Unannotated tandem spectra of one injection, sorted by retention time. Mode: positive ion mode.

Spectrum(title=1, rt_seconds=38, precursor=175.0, peakList=[(157.0,100),(139.0,87),(175.0,69),(139.0,50),(109.0,34),(134.0,32),(93.3,31),(119.5,31),(107.0,30),(121.9,29),(164.0,29),(48.2,29),(165.0,29),(141.0,28),(143.0,27),(118.0,26),(132.2,26),(158.0,24),(116.9,24),(130.1,23),(157.0,23),(159.0,23),(167.0,22),(79.6,22),(132.8,22),(170.5,21),(107.0,21),(98.0,20),(81.6,20),(89.5,20),(122.9,20),(129.0,20),(121.0,19),(174.7,18),(52.6,17),(124.0,17)])

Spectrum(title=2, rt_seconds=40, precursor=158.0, peakList=[(134.0,100),(125.0,73),(143.0,73),(107.0,64),(98.0,58),(134.9,41),(125.0,39),(139.5,35),(144.5,35),(139.0,34),(127.0,32),(126.5,31),(100.9,28),(116.9,26),(63.3,24),(120.9,24),(89.0,24),(107.0,24),(82.5,23),(125.5,23),(121.0,21),(135.0,21),(91.5,19),(123.0,19),(112.0,16),(125.4,12),(125.1,10),(98.5,8),(134.1,8),(116.0,7),(136.2,6),(135.3,5)])

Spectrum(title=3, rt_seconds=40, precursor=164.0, peakList=[(134.0,100),(143.0,73),(107.0,71),(125.5,43),(116.0,38),(155.0,36),(103.0,35),(164.0,34),(143.0,32),(134.5,32),(150.9,29),(102.8,28),(125.0,27),(131.1,27),(125.9,25),(134.9,21),(57.6,18),(146.4,18),(125.2,17),(138.0,15),(102.2,14),(107.2,11),(92.6,8),(110.1,6),(144.0,5)])

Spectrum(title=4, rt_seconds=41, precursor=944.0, peakList=[(944.0,100),(797.2,39),(396.8,36),(648.6,35),(867.5,32),(814.9,31),(711.4,28),(535.6,26),(790.6,25),(792.1,25),(767.1,24),(815.3,20),(902.0,19),(701.2,17),(714.9,8)])

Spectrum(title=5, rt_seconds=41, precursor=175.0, peakList=[(157.0,100),(139.0,80),(175.0,70),(140.9,62),(125.0,57),(143.0,53),(141.9,33),(69.7,30),(135.9,28),(165.0,28),(159.0,27),(134.0,27),(98.0,25),(116.0,25),(173.0,25),(121.0,24),(122.4,24),(139.9,24),(136.9,23),(117.5,22),(66.3,22),(121.0,22),(123.0,22),(138.7,22),(134.9,21),(147.6,21),(164.5,20),(97.4,19),(116.9,19),(78.9,19),(108.0,19),(75.2,18),(83.2,18),(86.0,18),(133.1,18),(66.0,18)])

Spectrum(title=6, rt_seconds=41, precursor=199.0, peakList=[(175.0,100),(157.0,77),(139.0,59),(159.0,56),(121.0,42),(141.0,41),(107.5,31),(153.3,30),(177.0,27),(102.0,23),(131.0,22),(153.0,22),(117.0,22),(123.0,21),(104.8,20),(62.7,20),(117.9,20),(142.0,20),(96.3,19),(158.0,19),(116.9,19),(121.9,19),(176.0,19),(153.8,18),(102.3,17),(150.9,16),(157.9,16),(160.9,16),(74.3,15),(195.0,15),(47.3,14),(139.9,9),(132.9,8),(158.6,8),(157.3,7),(176.1,7)])

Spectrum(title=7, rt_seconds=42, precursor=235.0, peakList=[(234.9,100),(198.9,88),(168.9,52),(180.9,42),(178.9,40),(216.9,35),(150.9,34),(204.1,33),(94.6,31),(181.9,30),(126.1,29),(174.9,28),(163.3,27),(186.9,27),(200.9,27),(205.0,27),(151.0,27),(186.9,27),(71.5,26),(139.0,26),(199.9,26),(118.4,25),(167.0,25),(187.4,25),(199.9,25),(76.9,25),(196.9,25),(152.8,24),(173.4,24),(134.9,23),(132.9,23),(160.9,23),(200.9,23),(203.9,23),(183.9,22),(219.9,22)])

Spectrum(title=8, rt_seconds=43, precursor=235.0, peakList=[(235.0,100),(218.9,49),(200.9,44),(132.9,40),(198.9,39),(198.9,38),(152.3,31),(121.0,31),(208.9,31),(178.9,30),(164.9,30),(175.0,30),(216.9,30),(157.7,29),(187.1,29),(131.0,27),(153.0,26),(125.0,25),(234.9,25),(191.9,25),(192.9,25),(105.0,24),(123.0,24),(168.9,24),(50.9,24),(153.0,23),(160.9,23),(203.9,23),(139.0,22),(153.0,22),(194.9,22),(134.9,22),(182.9,22),(218.9,22),(133.9,21),(159.1,21)])

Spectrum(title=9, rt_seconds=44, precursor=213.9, peakList=[(125.0,100),(134.0,90),(89.0,64),(116.0,47),(164.0,38),(139.0,33),(136.9,31),(108.0,30),(194.9,30),(98.0,29),(134.5,28),(143.0,28),(53.3,27),(95.4,27),(151.0,27),(173.5,26),(136.2,25),(198.0,24),(107.0,23),(164.9,23),(116.9,23),(99.0,22),(175.0,22),(146.0,21),(104.0,21),(121.0,21),(143.4,20),(185.0,20),(192.4,20),(117.0,19),(153.1,19),(114.9,18),(149.9,17),(119.0,16),(181.0,16),(136.5,8)])

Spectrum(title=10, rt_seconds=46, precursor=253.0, peakList=[(198.9,100),(234.9,95),(216.9,74),(236.9,44),(186.9,29),(252.9,23),(199.9,22),(236.0,21),(208.9,20),(180.9,18),(175.9,18),(236.0,18),(208.4,17),(213.9,16),(114.0,16),(66.1,16),(201.4,16),(50.4,15),(76.1,15),(136.9,15),(68.1,15),(213.1,15),(48.4,15),(151.9,15),(123.9,14),(239.9,14),(203.9,14),(182.0,14),(209.4,14),(91.9,13),(192.8,13),(199.4,13),(211.5,13),(147.8,13),(157.9,13),(165.9,13)])

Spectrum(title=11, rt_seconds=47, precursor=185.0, peakList=[(134.0,100),(125.0,52),(89.0,51),(139.0,50),(157.0,46),(116.0,45),(164.0,34),(100.9,33),(105.0,33),(137.0,32),(98.0,31),(143.0,30),(125.5,30),(51.7,29),(173.0,28),(175.0,28),(98.5,28),(143.5,28),(107.0,27),(115.0,27),(135.0,27),(145.9,27),(153.0,27),(61.6,26),(98.0,24),(167.0,23),(176.9,23),(144.7,22),(139.0,21),(172.0,21),(183.0,21),(120.9,21),(116.0,20),(114.0,19),(144.0,19),(149.0,19)])

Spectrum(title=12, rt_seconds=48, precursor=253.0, peakList=[(216.9,100),(234.9,47),(198.9,40),(180.9,24),(185.9,22),(200.4,20),(90.0,17),(231.9,17),(217.9,16),(177.4,16),(195.9,15),(232.5,14),(235.9,14),(72.7,14),(174.6,14),(229.9,14),(233.9,14),(239.4,14),(59.6,14),(218.9,14),(138.9,13),(157.0,13),(46.5,13),(176.9,13),(72.4,12),(140.9,12),(189.4,12),(67.9,12),(120.9,12),(140.0,12),(165.0,12),(201.0,12),(48.4,11),(252.9,11),(67.4,11),(186.9,11)])

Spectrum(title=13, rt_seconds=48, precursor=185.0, peakList=[(134.0,100),(125.0,69),(157.0,48),(98.0,45),(143.0,45),(107.0,42),(93.1,31),(116.5,28),(149.0,27),(136.9,27),(107.5,26),(89.0,25),(116.0,24),(124.9,24),(175.0,24),(125.5,23),(128.9,23),(144.0,23),(120.9,23),(173.0,23),(134.9,22),(79.7,21),(127.0,20),(141.0,20),(105.0,18),(157.0,18),(159.0,18),(127.3,17),(155.2,17),(91.6,16),(95.1,16),(139.1,16),(97.0,16),(123.0,15),(152.9,14),(176.0,12)])

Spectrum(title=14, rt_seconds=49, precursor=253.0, peakList=[(198.9,100),(235.0,95),(216.9,70),(236.9,36),(217.9,27),(139.0,26),(253.0,22),(248.9,22),(192.0,21),(230.9,20),(175.0,20),(146.6,19),(184.9,19),(155.6,18),(143.0,18),(199.9,18),(116.0,18),(178.9,18),(133.9,17),(235.2,17),(239.9,17),(164.9,17),(208.9,16),(92.4,16),(149.9,16),(157.0,16),(234.9,16),(141.1,16),(182.9,16),(166.6,15),(218.9,15),(125.3,15),(92.7,15),(183.9,15),(208.1,15),(61.0,14)])

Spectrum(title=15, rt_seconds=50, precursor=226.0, peakList=[(175.0,100),(157.0,80),(140.0,73),(157.9,70),(153.1,67),(193.9,65),(167.9,63),(185.0,62),(164.9,57),(152.9,54),(155.9,54),(191.9,54),(139.0,53),(182.9,52),(173.9,51),(147.0,48),(54.1,46),(149.0,45),(128.9,44),(148.6,44),(167.0,43),(65.4,41),(109.1,40),(123.1,40),(125.1,40),(160.9,32),(157.3,18)])

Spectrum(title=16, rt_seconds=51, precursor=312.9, peakList=[(276.9,100),(294.9,44),(179.6,31),(186.9,31),(85.0,30),(216.9,30),(252.9,29),(215.1,28),(171.8,27),(238.9,26),(215.0,25),(233.4,25),(310.9,24),(65.5,24),(260.9,24),(168.0,23),(209.4,22),(235.4,22),(258.9,22),(193.0,21),(299.9,21),(278.9,21),(193.0,20),(269.4,20),(153.0,20),(177.3,20),(174.9,19),(216.9,19),(238.4,19),(263.9,18),(312.9,18),(178.9,17),(214.9,17),(225.1,17),(169.8,17),(239.9,16)])

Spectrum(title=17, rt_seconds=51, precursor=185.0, peakList=[(134.0,100),(116.0,46),(125.0,44),(121.0,39),(137.0,30),(165.0,30),(134.5,26),(121.0,26),(98.0,25),(118.5,25),(89.0,24),(107.0,24),(134.0,23),(126.0,22),(116.9,21),(98.0,21),(127.2,21),(149.5,21),(116.5,21),(143.0,21),(144.0,20),(157.0,19),(115.1,19),(171.0,18),(153.0,18),(175.0,17),(101.0,17),(138.0,17),(145.0,16),(99.0,15),(125.4,15),(120.9,15),(97.8,14),(114.0,14),(123.0,13),(176.0,13)])

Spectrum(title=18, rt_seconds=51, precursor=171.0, peakList=[(134.9,100),(134.0,70),(116.9,61),(107.2,40),(160.9,40),(171.0,39),(98.0,38),(117.9,34),(116.0,32),(134.5,32),(152.9,32),(138.9,31),(89.0,29),(103.0,28),(168.9,28),(136.9,26),(171.0,26),(111.2,25),(114.0,25),(143.0,25),(68.0,24),(139.0,20),(65.3,20),(135.0,8),(168.1,5)])

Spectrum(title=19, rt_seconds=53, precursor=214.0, peakList=[(134.0,100),(107.0,52),(143.0,50),(125.0,48),(117.5,43),(185.1,33),(98.0,32),(144.0,30),(164.0,30),(107.5,29),(108.5,28),(155.5,28),(103.1,26),(108.0,26),(127.9,26),(200.9,26),(135.0,25),(143.5,24),(195.0,24),(116.0,23),(201.0,23),(55.0,22),(138.9,21),(116.9,20),(118.9,20),(134.9,20),(173.0,20),(138.9,19),(95.2,18),(122.9,18),(151.0,18),(136.9,17),(133.2,16),(153.0,16),(175.0,16),(195.9,15)])

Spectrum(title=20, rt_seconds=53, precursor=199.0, peakList=[(157.0,100),(121.0,62),(138.9,57),(134.9,50),(177.0,41),(175.0,39),(176.0,34),(116.9,33),(155.9,33),(112.3,32),(134.0,28),(142.1,28),(75.3,25),(139.9,24),(111.0,23),(128.9,23),(188.0,23),(122.9,22),(141.0,22),(97.5,21),(131.0,21),(99.4,20),(135.0,19),(195.0,19),(85.9,18),(117.0,18),(160.0,18),(87.3,18),(135.4,18),(159.1,18),(81.3,13),(179.9,13),(160.1,12),(55.6,7),(183.0,6),(169.0,5)])

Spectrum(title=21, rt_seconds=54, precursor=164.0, peakList=[(134.0,100),(125.0,70),(143.0,45),(123.0,38),(146.0,37),(107.0,34),(118.9,32),(72.1,31),(116.0,30),(153.0,29),(152.0,28),(89.0,28),(134.1,27),(113.0,25),(116.9,23),(125.5,22),(135.0,21),(124.6,19),(125.4,19),(125.2,18),(125.4,17),(124.5,16),(62.9,15),(147.9,9),(134.1,7),(136.2,6),(133.0,5)])

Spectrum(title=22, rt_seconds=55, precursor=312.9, peakList=[(294.9,100),(258.9,58),(276.9,48),(290.9,42),(264.9,40),(279.9,37),(215.0,36),(259.9,36),(214.9,36),(277.9,36),(251.9,32),(192.9,31),(232.9,31),(296.9,30),(207.7,29),(209.0,29),(219.1,29),(220.1,29),(280.8,28),(202.9,26),(228.9,26),(240.9,26),(286.9,26),(158.9,26),(266.0,26),(298.0,26),(239.8,25),(276.7,24),(313.2,23),(209.9,19),(213.9,19),(227.1,19),(291.9,19),(295.0,19),(312.9,19),(273.9,18)])

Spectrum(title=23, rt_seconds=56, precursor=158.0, peakList=[(134.0,100),(152.9,58),(134.5,42),(98.5,38),(108.0,36),(116.9,34),(116.0,32),(135.0,32),(143.0,32),(73.4,31),(113.4,31),(125.0,30),(134.9,30),(107.0,29),(48.6,27),(120.9,27),(126.0,27),(125.5,26),(115.8,26),(144.0,25),(107.0,18),(139.0,18),(100.9,16),(116.4,13),(116.3,6),(128.9,6),(122.9,5)])

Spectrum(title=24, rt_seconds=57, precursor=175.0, peakList=[(139.0,100),(175.0,99),(157.0,52),(158.0,48),(101.1,39),(116.9,37),(108.5,32),(126.0,32),(134.5,31),(135.0,31),(89.0,29),(143.0,29),(159.0,29),(118.9,28),(110.9,28),(125.0,28),(108.0,27),(134.0,27),(173.0,27),(107.0,26),(157.0,26),(57.2,25),(159.0,25),(115.0,24),(122.9,24),(134.9,24),(140.0,23),(102.9,22),(110.5,21),(74.1,20),(155.0,20),(98.0,19),(160.1,19),(104.9,18),(141.0,18),(114.8,17)])

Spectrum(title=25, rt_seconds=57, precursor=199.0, peakList=[(157.0,100),(139.0,83),(175.0,57),(159.0,48),(158.0,42),(93.1,36),(177.0,34),(198.9,30),(120.9,29),(121.0,29),(123.0,29),(130.0,29),(193.0,29),(57.4,28),(111.1,28),(139.0,28),(160.0,28),(100.8,27),(54.6,27),(118.9,26),(55.8,26),(155.0,25),(132.0,24),(151.0,24),(134.9,23),(122.9,23),(156.9,23),(162.9,23),(117.9,22),(141.0,22),(82.8,17),(65.8,16),(50.8,14),(93.9,10),(140.6,10),(139.4,9)])

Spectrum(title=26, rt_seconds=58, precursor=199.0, peakList=[(175.0,100),(157.0,47),(139.0,39),(159.0,34),(116.9,34),(121.0,32),(193.0,25),(175.0,24),(120.0,23),(123.0,23),(164.9,23),(67.6,21),(165.5,20),(139.0,20),(176.0,20),(186.9,20),(113.5,19),(119.0,19),(140.0,19),(117.0,18),(120.1,18),(134.9,18),(64.4,18),(68.4,18),(121.9,18),(140.9,18),(141.0,17),(158.0,17),(177.0,17),(74.8,17),(180.0,17),(116.8,16),(154.2,16),(89.0,16),(110.0,15),(145.1,15)])

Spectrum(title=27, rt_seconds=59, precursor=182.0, peakList=[(125.0,100),(134.0,53),(134.9,48),(143.0,47),(98.0,33),(107.0,33),(116.0,29),(99.8,28),(125.5,27),(143.0,27),(89.0,25),(116.9,25),(120.9,25),(113.0,22),(100.9,21),(93.4,20),(154.9,20),(156.0,20),(141.5,20),(133.0,19),(142.9,19),(162.9,19),(50.6,18),(176.9,18),(105.2,16),(132.0,16),(153.9,16),(99.7,10),(134.2,10),(146.0,10),(126.3,8),(134.8,8),(107.4,6),(171.0,6)])

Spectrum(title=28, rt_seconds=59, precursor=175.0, peakList=[(134.0,100),(157.0,74),(175.0,71),(139.0,46),(123.0,35),(155.5,31),(114.7,29),(141.0,29),(47.1,28),(122.5,28),(108.1,26),(120.0,26),(118.9,24),(159.7,24),(121.0,23),(134.5,23),(146.0,23),(81.0,22),(107.5,22),(45.7,21),(171.0,21),(140.0,21),(159.0,21),(109.9,20),(70.9,19),(158.0,19),(109.7,18),(148.9,18),(99.0,16),(107.0,16),(116.9,16),(65.1,14),(120.0,13),(74.8,13),(161.0,12),(165.0,12)])

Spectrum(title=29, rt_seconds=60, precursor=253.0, peakList=[(198.9,100),(235.0,91),(216.9,91),(236.9,46),(253.0,40),(217.9,34),(157.0,32),(139.0,31),(165.0,31),(166.0,30),(204.9,28),(235.9,28),(186.9,27),(235.0,27),(151.6,26),(172.1,26),(193.0,24),(163.0,24),(134.9,23),(197.0,23),(199.9,23),(238.0,21),(90.0,21),(167.9,21),(171.9,21),(175.0,21),(182.9,21),(91.2,20),(208.9,20),(99.4,20),(147.1,20),(148.9,20),(200.9,20),(213.9,20),(117.0,19),(182.9,19)])

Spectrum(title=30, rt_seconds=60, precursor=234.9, peakList=[(234.9,100),(217.0,44),(216.9,32),(180.9,31),(198.9,31),(92.6,30),(147.9,27),(194.0,26),(198.9,26),(180.5,23),(194.9,23),(146.9,22),(160.9,21),(194.9,21),(208.9,21),(191.4,21),(155.0,20),(178.9,20),(181.9,20),(139.0,19),(218.9,19),(116.9,19),(153.0,19),(171.0,19),(135.1,18),(60.5,18),(94.5,18),(122.1,18),(134.0,18),(182.9,18),(186.4,18),(210.0,18),(222.9,18),(233.1,17),(87.6,17),(167.9,16)])

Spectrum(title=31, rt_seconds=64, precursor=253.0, peakList=[(216.9,100),(235.0,93),(198.9,81),(253.0,46),(218.9,34),(199.9,31),(246.2,30),(180.9,28),(230.4,27),(239.9,26),(222.4,26),(74.3,25),(181.4,25),(236.9,25),(178.9,24),(143.0,23),(159.0,23),(235.9,23),(157.3,21),(176.5,21),(63.2,21),(132.1,21),(165.0,21),(167.9,21),(159.3,20),(160.9,20),(158.0,20),(164.9,20),(214.5,20),(98.8,19),(134.9,19),(173.0,18),(208.9,18),(143.6,17),(88.1,17),(146.8,16)])

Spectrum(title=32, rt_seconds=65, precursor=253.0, peakList=[(234.9,100),(198.9,57),(216.9,42),(200.9,34),(235.9,34),(215.0,26),(236.9,26),(218.9,25),(252.9,22),(253.0,21),(203.9,18),(229.9,18),(139.0,18),(173.0,18),(210.1,17),(132.9,16),(151.0,16),(84.8,16),(160.9,16),(222.9,16),(239.9,15),(55.9,15),(142.1,14),(208.4,14),(62.4,14),(179.9,14),(186.9,13),(199.9,13),(243.4,13),(129.6,13),(57.4,12),(105.1,12),(195.1,12),(209.4,12),(165.9,12),(171.0,12)])

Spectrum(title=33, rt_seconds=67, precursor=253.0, peakList=[(234.9,100),(198.9,91),(216.9,38),(200.9,38),(218.9,33),(253.0,32),(199.0,28),(210.9,26),(236.9,25),(162.0,24),(81.0,20),(151.5,19),(218.9,19),(155.0,19),(184.9,18),(233.0,18),(192.4,18),(91.2,17),(199.9,17),(208.9,16),(168.9,16),(185.9,16),(237.0,16),(53.4,15),(183.9,15),(187.9,15),(226.9,15),(157.0,15),(167.9,15),(229.9,15),(143.5,15),(183.9,14),(218.0,14),(65.3,14),(185.9,14),(212.9,13)])

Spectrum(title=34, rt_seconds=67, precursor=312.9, peakList=[(294.9,100),(276.9,73),(242.9,55),(278.9,55),(258.9,50),(289.9,50),(295.9,50),(297.9,47),(140.9,45),(202.3,44),(91.2,42),(279.4,41),(295.9,41),(285.9,40),(288.9,40),(220.0,38),(312.9,38),(259.9,37),(174.9,36),(179.0,35),(186.9,35),(312.9,35),(210.9,32),(248.9,32),(212.7,31),(253.4,31),(260.9,31),(83.2,30),(209.9,30),(281.9,30),(73.4,29),(200.9,29),(243.9,28),(296.9,28),(236.9,28),(286.9,28)])

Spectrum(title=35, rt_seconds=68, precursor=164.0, peakList=[(134.0,100),(116.0,33),(164.0,33),(98.0,31),(139.0,28),(125.0,26),(135.0,25),(116.9,24),(109.5,23),(159.0,22),(153.0,21),(117.0,21),(127.0,19),(134.9,19),(62.2,18),(111.0,18),(148.0,18),(120.9,17),(107.0,16),(98.6,15),(119.8,15),(144.1,6),(107.2,5)])

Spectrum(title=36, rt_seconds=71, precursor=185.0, peakList=[(134.0,100),(107.0,52),(98.0,46),(107.5,30),(134.9,29),(138.4,27),(173.2,26),(121.0,26),(126.0,26),(134.5,25),(157.0,25),(144.0,24),(125.0,24),(136.0,24),(152.0,24),(135.0,23),(145.9,23),(89.0,22),(116.0,22),(164.5,22),(183.0,22),(143.0,22),(139.0,22),(175.0,22),(115.0,21),(136.9,20),(171.0,20),(112.5,20),(126.8,20),(157.0,20),(120.9,19),(154.7,19),(47.4,18),(98.0,17),(125.5,17),(151.0,17)])

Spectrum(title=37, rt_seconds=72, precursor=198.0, peakList=[(175.0,100),(157.0,84),(122.9,72),(141.0,49),(107.0,36),(139.0,35),(154.9,31),(134.9,30),(97.4,27),(120.9,26),(176.0,26),(158.0,25),(51.6,25),(96.0,24),(140.0,24),(163.7,24),(54.2,23),(46.6,21),(61.5,21),(117.9,21),(70.5,20),(179.0,20),(118.9,19),(159.0,19),(47.0,18),(138.9,18),(116.9,17),(194.9,17),(133.8,16),(119.0,15),(193.0,14),(159.0,13),(159.2,13),(197.9,12),(76.0,10),(193.3,9)])

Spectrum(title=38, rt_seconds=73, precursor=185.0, peakList=[(107.0,100),(98.0,76),(143.0,56),(134.5,55),(134.0,49),(116.0,43),(116.9,39),(138.9,39),(117.0,34),(121.0,34),(125.0,30),(127.9,30),(158.0,29),(171.0,27),(173.0,27),(89.0,27),(118.9,26),(123.7,26),(142.0,26),(162.0,25),(177.0,25),(112.0,24),(114.3,24),(134.9,24),(175.0,23),(105.0,23),(102.9,22),(108.0,22),(98.0,22),(114.0,22),(100.9,21),(128.9,21),(134.1,21),(105.0,21),(154.0,21),(169.0,21)])

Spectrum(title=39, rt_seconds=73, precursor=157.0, peakList=[(98.0,100),(116.0,80),(107.0,75),(143.0,73),(125.0,54),(134.0,54),(153.0,50),(58.7,44),(106.9,38),(134.9,37),(52.9,34),(117.0,32),(143.5,30),(116.9,29),(125.5,29),(139.0,28),(144.0,28),(89.0,27),(66.9,27),(120.9,27),(134.5,27),(157.0,27),(126.0,25),(98.0,25),(129.0,24),(55.4,23),(128.0,23),(135.0,23),(143.2,22),(127.4,22),(109.0,21),(134.6,21),(141.0,18),(138.9,16),(98.1,10),(140.1,9)])

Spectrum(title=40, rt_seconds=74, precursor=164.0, peakList=[(125.0,100),(134.0,74),(116.0,45),(157.0,42),(135.0,38),(109.0,34),(126.0,34),(52.2,33),(144.0,29),(143.5,26),(144.5,25),(118.9,24),(134.9,24),(116.9,23),(99.0,23),(55.4,22),(98.0,22),(153.0,19),(143.0,19),(117.9,18),(139.0,18),(107.0,17),(164.0,17)])

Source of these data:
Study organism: Actinomyces
Mass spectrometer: maXis
Title: ICBG Stuffs Upload
Tags: proteomics
Accession: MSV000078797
